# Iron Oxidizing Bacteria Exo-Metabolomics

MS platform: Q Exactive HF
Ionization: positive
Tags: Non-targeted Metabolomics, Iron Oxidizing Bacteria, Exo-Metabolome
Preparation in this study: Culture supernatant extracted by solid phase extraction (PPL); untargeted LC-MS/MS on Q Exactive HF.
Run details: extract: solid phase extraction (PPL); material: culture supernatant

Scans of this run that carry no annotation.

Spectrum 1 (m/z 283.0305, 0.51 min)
61.8343	85
84.1968	111
89.0601	115
97.2113	87
120.7277	91
147.7155	82
154.7826	90
184.5713	93
268.9776	999

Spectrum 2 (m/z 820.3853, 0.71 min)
74.0970	999
75.1003	165
91.0950	54
202.8391	50
221.2691	83
227.1122	74
229.1108	136
230.1134	81
273.8846	61
420.3109	59

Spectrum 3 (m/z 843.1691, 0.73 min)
74.0970	999
227.1117	154
229.1096	101

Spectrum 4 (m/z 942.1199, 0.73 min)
74.0970	999
227.1118	244
229.1097	240

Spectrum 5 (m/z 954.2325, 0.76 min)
74.0970	999
227.1117	211
229.1096	263

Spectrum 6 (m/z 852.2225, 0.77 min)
74.0970	999
227.1120	284
229.1098	229
303.3407	42

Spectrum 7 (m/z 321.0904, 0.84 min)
74.0969	141
196.0993	570
197.1075	999
211.1225	202
221.8624	101
239.1176	299
240.1252	352
241.1328	221
291.0789	152
321.0893	356

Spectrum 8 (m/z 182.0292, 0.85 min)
70.0659	47
80.9456	50
116.9665	187
130.9820	274
144.9976	146
156.9976	84
158.9788	46
159.0132	999
164.1070	36
175.0080	40

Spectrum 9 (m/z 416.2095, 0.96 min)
74.0970	999
245.1559	66
307.9992	44
401.1758	169

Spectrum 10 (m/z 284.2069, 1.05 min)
57.0707	102
73.8955	49
74.0970	999
123.0793	55
164.1358	52
166.9464	57
168.8538	48
216.8305	419
266.1142	54
269.9773	104

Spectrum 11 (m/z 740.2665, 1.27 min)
57.0705	164
74.0971	999
223.8784	104
530.5297	64

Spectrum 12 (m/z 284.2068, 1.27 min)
57.0706	85
74.0970	999
224.0816	72
269.9783	147
